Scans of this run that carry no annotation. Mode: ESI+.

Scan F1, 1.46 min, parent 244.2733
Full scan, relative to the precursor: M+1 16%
M/Z	41.0396	43.0571	44.0514	48.0619	54.9655	57.0722	62.0606	63.9266	71.0854	74.0253	85.1040	91.0569	130.0673	220.7972
Abundance	16	35	35	5	5	100	98	10	96	10	21	10	47	10

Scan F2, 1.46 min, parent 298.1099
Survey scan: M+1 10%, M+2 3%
M/Z	61.0133	75.0275	97.0296	136.0668
Abundance	3	2	1	100

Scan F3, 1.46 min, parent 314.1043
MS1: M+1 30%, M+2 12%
M/Z	61.0111	70.0654	75.0311	97.0296	119.0376	136.0668	145.0344	164.0638	178.0786
Abundance	1	1	1	7	2	100	1	2	1

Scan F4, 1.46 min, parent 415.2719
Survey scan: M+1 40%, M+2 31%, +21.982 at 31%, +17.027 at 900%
M/Z	70.0666	86.0687	89.0631	121.8927	122.1038	133.0898	136.0635	155.8475	157.9811	158.8407	194.0825	313.7726	380.0634	410.0158
Abundance	100	100	100	100	100	100	100	50	50	50	100	100	100	100

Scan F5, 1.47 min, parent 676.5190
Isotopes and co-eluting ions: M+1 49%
M/Z	42.0478	86.1026	117.0967	125.0062	143.0424	184.0789	239.2520	240.9048	241.7322	242.0338	243.7554	244.2603	245.1726	535.4910
Abundance	3	3	3	4	3	100	3	3	3	3	3	3	3	15

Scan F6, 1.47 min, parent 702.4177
M/Z	86.0987	125.0015	184.0809	561.5110
Abundance	2	1	100	6

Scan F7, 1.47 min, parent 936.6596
M/Z	50.9169	133.8318	140.9658	163.9144	166.9748	184.0789	186.8733	213.1546	242.2744	274.2857	285.8756	313.2848	561.5076	702.5298
Abundance	14	14	14	14	14	100	14	14	14	14	14	14	29	95

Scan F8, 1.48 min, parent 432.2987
M/Z	45.0344	73.0660	87.0442	89.0605	131.0775	133.0883	135.1096	177.1179	184.0791	221.1504	239.1522	327.2224	371.2440	415.2632
Abundance	23	1	6	100	2	75	1	17	2	2	2	2	3	7

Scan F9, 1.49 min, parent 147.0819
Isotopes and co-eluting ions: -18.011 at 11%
M/Z	42.0351	43.0194	44.0505	45.0457	60.0467	64.9295	70.0301	84.0507	85.0315	87.0586	88.0422	102.0560	113.0267	130.0337
Abundance	2	21	9	2	46	7	44	3	3	4	100	19	5	2

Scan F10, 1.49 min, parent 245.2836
M/Z	41.0379	43.0572	44.0514	57.0691	58.0768	62.0628	63.0655	70.0313	71.0890	72.0903	85.1054	87.0442	88.0448	102.0575
Abundance	36	72	36	100	36	54	54	36	54	54	36	36	36	54

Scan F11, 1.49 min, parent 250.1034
M/Z	41.0388	43.0194	51.0604	57.0351	59.0501	67.0172	92.0292	94.0394	97.0339	101.0604	103.9029	115.0753	119.0361	136.0636
Abundance	2	2	2	2	4	2	2	2	2	3	2	2	3	100

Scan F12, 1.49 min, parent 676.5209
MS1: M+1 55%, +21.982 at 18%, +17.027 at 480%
M/Z	86.0961	89.8967	99.0096	110.1172	136.0652	167.9970	177.1179	184.0791	220.0212	232.2116	249.9890	274.0974	535.4915	676.5110
Abundance	5	2	2	2	4	2	2	100	2	2	2	2	13	33

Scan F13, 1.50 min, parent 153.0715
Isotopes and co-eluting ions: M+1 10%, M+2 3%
M/Z	44.0150	53.0405	63.0241	65.0405	80.0511	90.0379	92.0506	107.0623	108.0461	117.0510	118.0323	135.0572	153.0686
Abundance	8	4	1	8	34	3	4	100	2	1	1	12	1

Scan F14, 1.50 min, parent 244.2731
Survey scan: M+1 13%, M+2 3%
M/Z	41.0405	43.0562	44.0514	57.0701	62.0617	71.0866	74.0253	77.0445	80.0524	85.1040	107.0637	117.0617	130.0704	244.2734
Abundance	11	41	34	100	33	47	6	4	6	18	19	4	36	16

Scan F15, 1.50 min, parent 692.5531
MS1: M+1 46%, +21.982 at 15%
M/Z	184.0808	549.5070	692.5526
Abundance	100	2	58

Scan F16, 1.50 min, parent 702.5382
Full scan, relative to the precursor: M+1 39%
M/Z	86.0974	125.0030	184.0789	561.5075	692.5489	702.5297
Abundance	2	2	100	5	4	50

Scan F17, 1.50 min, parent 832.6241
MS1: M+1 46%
M/Z	86.0974	184.0808	702.5408	832.6183
Abundance	1	36	1	100

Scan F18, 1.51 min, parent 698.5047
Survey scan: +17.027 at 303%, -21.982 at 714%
M/Z	158.9683	184.0770	207.0354	221.0959	252.0729	294.0454	295.1188	354.3777	359.7926	369.1183	528.1276	544.1765	544.5438	678.5406
Abundance	9	100	9	19	9	9	9	9	9	9	9	9	9	62

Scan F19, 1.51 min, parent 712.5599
M/Z	100.9558	130.9406	184.0789	203.2232	226.8270	239.8349	250.0465	278.8266	285.2557	298.1128	320.2079	330.2900	361.3030	571.5056
Abundance	4	4	9	4	4	4	4	4	9	4	4	4	4	100

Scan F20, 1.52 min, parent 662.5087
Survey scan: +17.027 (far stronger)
M/Z	44.0504	58.0681	60.0542	86.0986	99.0612	120.8768	136.0666	139.9031	184.0787	210.8237	221.1981	222.9363	227.9563	521.4756
Abundance	3	3	3	3	3	3	3	5	29	3	3	3	3	100

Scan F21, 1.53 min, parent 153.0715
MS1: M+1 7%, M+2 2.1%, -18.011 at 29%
M/Z	42.0359	44.0140	53.0414	63.0252	65.0404	66.0336	67.0459	80.0523	90.0351	92.0532	107.0636	108.0503	135.0603	153.0737
Abundance	1	3	3	1	15	2	1	50	3	3	100	4	12	2

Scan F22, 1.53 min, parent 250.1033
M/Z	41.0396	43.0193	47.9090	57.0350	59.0511	67.0240	80.0523	92.0506	101.0630	107.0622	108.0474	119.0374	135.0603	136.0617
Abundance	4	2	2	2	2	4	9	4	7	15	4	4	4	100

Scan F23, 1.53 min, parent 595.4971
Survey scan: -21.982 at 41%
M/Z	81.0715	109.1032	117.8719	121.1040	136.0666	153.8745	184.0749	243.7243	246.9227	247.8024	284.7833	311.2704	371.6523	391.9438
Abundance	33	33	33	33	100	33	33	33	33	33	33	67	33	33

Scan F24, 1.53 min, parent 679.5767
M/Z	86.0999	104.1134	124.9982	184.0806	185.0811	424.9378	468.3296	661.4504
Abundance	3	2	2	100	24	2	3	2

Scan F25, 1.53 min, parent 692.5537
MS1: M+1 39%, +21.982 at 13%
M/Z	86.0960	184.0787	551.5377	679.5214	692.5519
Abundance	2	100	1	3	39

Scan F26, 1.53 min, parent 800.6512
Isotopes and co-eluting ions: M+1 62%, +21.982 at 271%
M/Z	49.0421	71.0735	124.9793	128.8774	157.1994	184.0806	185.0888	187.0806	652.5457	653.5692	741.4851	782.6006	794.6060	800.6470
Abundance	2	2	2	2	2	51	2	2	4	12	4	4	100	62

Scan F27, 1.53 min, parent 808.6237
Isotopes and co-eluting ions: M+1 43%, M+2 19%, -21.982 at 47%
M/Z	184.0806	185.0792	808.6159
Abundance	47	1	100

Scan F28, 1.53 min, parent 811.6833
M/Z	184.0787	185.0830	808.6199
Abundance	39	4	100

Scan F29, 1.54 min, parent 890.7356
M/Z	95.0518	136.1240	184.0806	185.0850	192.9250	195.1233	196.9947	197.1604	222.7622	274.8606	493.2604	726.5483	810.6113	811.6520
Abundance	4	4	100	7	2	2	2	2	2	4	4	4	4	76

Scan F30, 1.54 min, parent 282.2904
M/Z	59.0522	69.0737	82.9116	83.0883	87.0467	95.0875	122.0773	123.0825	134.0969	136.0667	194.0413	198.9148	226.7592	264.2794
Abundance	100	50	50	50	50	50	50	50	50	75	50	50	50	50

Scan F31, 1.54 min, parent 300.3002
M/Z	61.0143	63.0074	77.0223	89.0617	97.0310	105.0217	119.0390	136.0651	137.0669	138.0691	252.2804	264.2840	282.2822
Abundance	1	6	5	1	2	1	2	100	9	5	2	1	1

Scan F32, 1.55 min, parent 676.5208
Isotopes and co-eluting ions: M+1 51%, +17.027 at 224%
M/Z	60.0891	71.0747	86.0986	98.9829	122.9765	184.0789	192.8743	382.7063	461.9920	495.4606	507.5774	535.5038	676.5284
Abundance	1	1	3	1	1	100	1	1	1	1	1	5	38

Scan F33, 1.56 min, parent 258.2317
M/Z	57.0701	58.0660	70.0653	81.0716	84.0828	86.1000	91.0555	100.1173	115.0873	117.0723	144.0847	154.0473	161.1159	258.2304
Abundance	2	3	100	1	1	1	2	2	2	2	52	2	2	3

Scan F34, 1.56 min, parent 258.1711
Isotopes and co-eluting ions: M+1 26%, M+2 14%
M/Z	57.0712	58.0661	70.0654	104.1122	105.0751	125.0314	125.9130	126.9227	127.9984	130.0802	132.0188	134.0271	144.0883	258.1675
Abundance	4	4	100	4	4	2	2	2	2	2	2	4	48	4

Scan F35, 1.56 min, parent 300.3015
M/Z	60.0457	63.0097	69.0714	75.0287	77.0224	89.0605	95.0876	97.0311	119.0377	136.0669	137.0687	138.0693	147.0300	282.2943
Abundance	1	5	1	1	3	1	1	1	1	100	9	4	1	2

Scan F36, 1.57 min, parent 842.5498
M/Z	133.0899	184.0791	185.0796	186.0847	361.2847	415.3520	435.6520	552.3544	565.7488	659.5085	661.1843	699.5499	701.5809	783.4674
Abundance	3	15	4	3	3	3	3	3	3	3	3	3	100	4

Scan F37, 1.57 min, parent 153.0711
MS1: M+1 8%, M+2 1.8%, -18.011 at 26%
M/Z	44.0141	53.0395	63.0242	65.0394	67.0437	80.0512	90.0366	92.0507	107.0624	108.0491	135.0589	153.0740
Abundance	8	3	1	13	1	44	4	5	100	4	13	1

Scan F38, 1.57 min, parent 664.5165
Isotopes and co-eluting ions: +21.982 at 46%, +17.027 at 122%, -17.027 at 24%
M/Z	56.9248	57.9912	80.0499	107.0624	184.0810	208.0642	335.2305	424.2060	496.2718	523.4812	552.3643	607.4072	608.4224	649.6387
Abundance	9	9	19	26	100	9	9	9	9	14	24	14	37	9

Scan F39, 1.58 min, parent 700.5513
M/Z	65.9059	86.0988	99.0516	110.0096	125.0047	172.8533	173.0529	184.0791	495.4550	517.4504	641.4404	650.0794	678.5303	679.5301
Abundance	3	3	3	3	3	2	2	100	3	3	10	3	85	3

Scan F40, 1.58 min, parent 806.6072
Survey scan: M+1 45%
M/Z	86.0975	184.0810	806.6006
Abundance	1	47	100

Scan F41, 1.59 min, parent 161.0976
M/Z	41.0387	56.0513	84.0468
Abundance	4	12	100

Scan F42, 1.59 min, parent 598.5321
M/Z	56.0523	57.0723	76.0523	81.0729	83.0500	84.0468	91.0543	93.0715	95.0876	99.9178	238.2293	311.2684	312.2659	314.2857
Abundance	35	35	35	35	35	98	35	35	35	35	52	70	100	52

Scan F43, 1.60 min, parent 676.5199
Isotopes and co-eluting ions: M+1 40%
M/Z	86.0974	125.0031	184.0809	535.5010	676.5181
Abundance	2	1	100	3	35

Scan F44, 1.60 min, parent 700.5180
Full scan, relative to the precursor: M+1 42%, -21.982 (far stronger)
M/Z	47.9879	48.9094	86.0974	104.9224	122.0060	146.9874	163.8731	184.0771	495.4579	517.4406	559.4949	641.4331	676.4925	700.5126
Abundance	2	2	5	2	2	5	2	75	5	10	4	27	10	100

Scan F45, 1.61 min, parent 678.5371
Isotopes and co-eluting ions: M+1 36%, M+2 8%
M/Z	86.0975	184.0791	678.5378
Abundance	2	100	37

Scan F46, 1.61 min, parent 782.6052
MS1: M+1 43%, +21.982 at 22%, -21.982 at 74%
M/Z	86.0988	184.0811	185.0797	782.6024
Abundance	1	57	1	100

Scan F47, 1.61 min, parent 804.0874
M/Z	86.0975	125.0048	184.0811	745.5104	782.6064	802.1208
Abundance	2	1	100	1	83	1

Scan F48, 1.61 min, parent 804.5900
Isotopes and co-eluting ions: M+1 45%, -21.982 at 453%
M/Z	86.0975	125.0048	184.0791	745.4913	804.5865
Abundance	1	1	50	1	100

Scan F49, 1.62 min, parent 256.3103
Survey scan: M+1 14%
M/Z	41.0370	45.0344	57.0712	60.0816	70.0690	71.0867	89.0592	95.0027	97.1045	98.9272	99.0362	100.0036	105.0593	256.3080
Abundance	4	8	13	21	4	8	8	4	4	4	4	4	4	100

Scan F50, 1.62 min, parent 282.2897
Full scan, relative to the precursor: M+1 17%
M/Z	59.0490	69.0714	70.0678	87.0468	101.0618	105.0161	107.0915	111.9877	134.0987	136.0637	152.0325	230.1561	256.3103	264.2730
Abundance	67	67	67	67	33	33	33	33	67	100	67	67	67	67

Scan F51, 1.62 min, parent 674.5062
M/Z	43.0535	59.0253	111.9312	172.8903	184.0849	290.7415	311.2661	328.2122	367.6865	375.8863	533.4772	631.7145	637.4426	674.5096
Abundance	22	22	22	11	100	22	22	22	22	22	43	22	22	54

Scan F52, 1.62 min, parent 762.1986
M/Z	60.0816	86.0962	125.0032	184.0811	185.0835	186.0848	187.0868	311.2711	354.2961	385.3011	452.2964	621.5160
Abundance	1	2	4	100	32	11	1	1	1	1	1	90

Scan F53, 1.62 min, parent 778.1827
M/Z	86.0988	184.0791	637.5455	762.6024
Abundance	1	100	2	1

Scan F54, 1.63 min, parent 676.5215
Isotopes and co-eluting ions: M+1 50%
M/Z	86.0987	184.0809	535.4977	676.5181
Abundance	2	100	2	41

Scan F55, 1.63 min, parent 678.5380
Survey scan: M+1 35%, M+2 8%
M/Z	86.0987	184.0790	678.5300
Abundance	1	100	40

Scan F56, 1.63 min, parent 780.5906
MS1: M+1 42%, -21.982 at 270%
M/Z	86.0974	184.0790	780.5863
Abundance	1	55	100

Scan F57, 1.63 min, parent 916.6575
M/Z	184.0790	780.5863
Abundance	26	100

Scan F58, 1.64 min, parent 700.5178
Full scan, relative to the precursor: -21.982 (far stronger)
M/Z	71.0713	86.0987	146.9857	184.0809	214.9105	221.0918	233.1891	297.0851	300.8710	495.4673	517.4502	559.4883	641.4295	700.5201
Abundance	3	6	10	52	3	3	3	3	3	6	15	4	27	100

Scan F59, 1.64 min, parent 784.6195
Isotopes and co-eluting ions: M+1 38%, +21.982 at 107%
M/Z	86.0987	184.0790	185.0795	186.0827	784.6161
Abundance	1	50	2	1	100

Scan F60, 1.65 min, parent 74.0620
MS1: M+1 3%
M/Z	41.0271	42.0342	43.0194	44.0533	45.0344	46.0673	50.2871	53.0139	53.9987	56.0513	57.0352	58.0297	59.0372	74.0653
Abundance	13	30	60	7	47	13	7	13	7	100	90	13	27	10

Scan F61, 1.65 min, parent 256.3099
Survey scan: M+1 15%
M/Z	60.0838	71.0891	84.0752	89.0605	90.1060	90.8707	95.0493	101.0054	101.9425	102.8613	102.9996	105.0305	135.8752	256.3103
Abundance	30	7	7	11	4	4	4	4	4	4	4	4	7	100

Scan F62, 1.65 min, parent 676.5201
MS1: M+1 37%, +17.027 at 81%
M/Z	60.0827	86.1001	125.0032	184.0773	535.4788	676.5187
Abundance	1	2	1	100	2	43

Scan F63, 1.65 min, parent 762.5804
M/Z	86.0988	184.0792	185.0816	186.0829	311.2711	354.2962	621.5162	676.5333
Abundance	1	87	22	12	1	1	100	3

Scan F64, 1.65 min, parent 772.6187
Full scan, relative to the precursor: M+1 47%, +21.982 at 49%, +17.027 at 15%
M/Z	86.1001	184.0792	621.5162	762.6219	772.6132
Abundance	1	72	2	3	100

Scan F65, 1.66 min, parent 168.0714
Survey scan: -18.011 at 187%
M/Z	41.0415	42.0342	53.0405	65.0406	67.0564	77.0422	79.0572	81.0413	93.0608	94.0681	106.0672	122.0651	148.0441	150.0601
Abundance	2	2	4	10	40	4	5	2	4	100	19	47	4	77

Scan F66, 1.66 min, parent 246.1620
M/Z	42.0643	55.0520	57.9569	58.9962	59.9249	67.0552	81.0704	94.0708	106.0686	122.0651	142.1699	150.0635	154.1644	160.0708
Abundance	20	20	20	20	20	60	60	80	40	100	40	100	40	40

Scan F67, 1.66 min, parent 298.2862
M/Z	61.0122	75.0276	97.0312	136.0653
Abundance	3	2	1	100

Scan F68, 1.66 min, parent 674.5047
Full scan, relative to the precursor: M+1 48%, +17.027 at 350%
M/Z	61.0133	75.0300	97.0339	103.0267	119.0377	136.0653	145.0380	184.0773	199.1808	298.3463	443.8332	451.0838	517.0831	674.5134
Abundance	2	1	2	1	2	100	1	9	1	2	1	1	1	4

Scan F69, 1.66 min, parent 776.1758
M/Z	41.0433	46.0206	86.0988	125.0032	184.0773	185.0816	186.0791	390.7660	461.1927	593.4744	629.5724	635.5281	717.4796	770.5910
Abundance	4	4	4	4	100	17	4	4	4	7	7	29	13	65

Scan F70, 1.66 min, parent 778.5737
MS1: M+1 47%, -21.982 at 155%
M/Z	86.0975	184.0792	637.5386	778.5701
Abundance	1	75	1	100

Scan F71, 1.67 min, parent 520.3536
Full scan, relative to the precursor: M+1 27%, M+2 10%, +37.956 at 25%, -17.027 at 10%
M/Z	45.0344	89.0605	117.0999	133.0884	148.1261	154.9279	161.1216	164.0568	177.1142	221.1464	268.2357	327.2378	386.3280	503.3191
Abundance	19	95	13	100	6	6	13	6	62	13	13	13	13	32

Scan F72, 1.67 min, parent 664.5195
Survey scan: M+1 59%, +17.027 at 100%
M/Z	86.0988	143.0090	184.0792	212.2448	449.8280	523.4975	551.3411	552.3612	592.6564	595.1703	608.4192	609.2341	650.5599	664.5133
Abundance	5	3	100	5	5	8	5	8	5	5	18	5	5	31

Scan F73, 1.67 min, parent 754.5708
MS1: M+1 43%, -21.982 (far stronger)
M/Z	86.1001	184.0792	613.5465	695.4970	754.5707
Abundance	1	61	1	2	100

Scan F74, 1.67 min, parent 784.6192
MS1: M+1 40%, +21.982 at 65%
M/Z	86.0988	184.0792	185.0797	186.0848	754.5669	784.6207
Abundance	1	53	2	1	2	100

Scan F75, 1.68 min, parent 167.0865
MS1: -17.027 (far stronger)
M/Z	41.0388	42.0351	43.0212	51.9166	53.9471	55.0447	65.0406	67.0552	77.0434	80.0537	94.0653	121.0811	122.0635	150.0635
Abundance	20	20	20	20	20	20	20	80	40	40	80	40	100	80

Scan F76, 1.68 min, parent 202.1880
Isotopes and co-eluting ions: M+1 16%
M/Z	45.0457	51.9561	57.0691	58.0094	61.9024	62.0606	63.0276	77.0422	80.0349	81.0717	83.0500	84.0843	85.0691	102.0958
Abundance	11	11	11	11	11	34	11	11	11	11	11	22	11	100

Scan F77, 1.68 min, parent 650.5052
M/Z	102.0930	184.0792	194.0984	212.9436	220.2069	220.8413	221.1464	330.1169	343.0257	425.4836	509.4861	532.3288	632.2092	650.4990
Abundance	11	100	6	6	6	6	6	11	11	11	11	17	11	41

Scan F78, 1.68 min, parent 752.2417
M/Z	71.0749	86.0975	125.0032	146.9875	184.0792	569.4823	611.5222	693.4637
Abundance	1	3	1	1	100	3	13	7

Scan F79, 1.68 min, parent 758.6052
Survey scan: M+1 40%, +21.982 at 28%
M/Z	184.0792	758.6026
Abundance	85	100

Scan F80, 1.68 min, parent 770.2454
M/Z	184.0792	629.5723	758.6026
Abundance	48	1	100

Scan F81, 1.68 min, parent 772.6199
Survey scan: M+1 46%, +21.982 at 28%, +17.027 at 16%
M/Z	86.0988	125.0032	184.0792	770.6143	772.6170
Abundance	1	1	77	1	100

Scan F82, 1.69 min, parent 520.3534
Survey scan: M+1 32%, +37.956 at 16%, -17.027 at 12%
M/Z	45.0344	71.9126	87.0455	89.0619	117.0907	131.0727	133.0900	175.1037	177.1180	221.1463	265.1717	327.2098	459.2902	503.3191
Abundance	11	3	7	100	7	5	98	7	56	9	9	5	7	22

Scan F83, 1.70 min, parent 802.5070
M/Z	86.0975	104.1079	129.9488	146.9892	184.0792	185.0835	619.4856	661.5459	704.5473	743.4935	759.4738	772.5701	784.6049	800.0922
Abundance	8	2	2	5	100	10	20	6	8	68	4	4	17	4

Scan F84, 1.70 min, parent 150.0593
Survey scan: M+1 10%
M/Z	41.0379	42.0232	53.0395	61.0100	65.0406	66.0463	67.0564	77.0496	79.0597	93.0377	94.0653	106.0730	109.0110	122.0666
Abundance	9	9	18	9	36	18	94	9	18	18	100	18	18	27

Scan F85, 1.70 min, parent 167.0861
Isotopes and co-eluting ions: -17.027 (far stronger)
M/Z	42.0369	53.0436	65.0417	67.0564	68.0521	71.0523	80.0537	94.0667	107.0726	121.0796	122.0635	131.0662	149.0787	150.0583
Abundance	7	7	13	48	7	7	26	83	13	20	100	13	20	68

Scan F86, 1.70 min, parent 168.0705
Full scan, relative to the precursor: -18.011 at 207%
M/Z	41.0388	53.0395	65.0383	67.0552	77.0409	78.0359	79.0560	81.0337	93.0580	94.0667	106.0672	122.0620	148.0440	150.0583
Abundance	4	6	4	62	6	2	4	2	2	100	20	61	4	79

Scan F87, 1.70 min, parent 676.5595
M/Z	65.0417	67.0541	86.0949	94.0708	122.0635	125.0032	150.0618	184.0811	535.4982	631.1354
Abundance	1	1	2	3	3	2	5	100	2	1

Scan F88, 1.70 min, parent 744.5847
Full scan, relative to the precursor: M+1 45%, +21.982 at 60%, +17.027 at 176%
M/Z	86.0975	184.0792	603.5585	744.5822
Abundance	2	100	9	98

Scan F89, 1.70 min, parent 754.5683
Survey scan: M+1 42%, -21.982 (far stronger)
M/Z	86.0988	184.0792	571.4896	613.5396	695.4821	752.5569	754.5668
Abundance	1	76	1	1	2	5	100

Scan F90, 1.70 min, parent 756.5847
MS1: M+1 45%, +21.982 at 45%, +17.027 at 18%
M/Z	86.0988	184.0792	754.5707	756.5834
Abundance	1	78	11	100

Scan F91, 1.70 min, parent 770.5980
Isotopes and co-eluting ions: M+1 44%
M/Z	125.0016	184.0792	185.0816	186.0886	629.5688	711.4766	756.5872	770.5987
Abundance	1	79	1	1	4	1	100	47

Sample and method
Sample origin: Homo sapiens
Mass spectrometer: ABI Sciex 6600 TripleTOF
Genotype: wild type
Material: breast cancer cells
Strain: MCF-7
Sample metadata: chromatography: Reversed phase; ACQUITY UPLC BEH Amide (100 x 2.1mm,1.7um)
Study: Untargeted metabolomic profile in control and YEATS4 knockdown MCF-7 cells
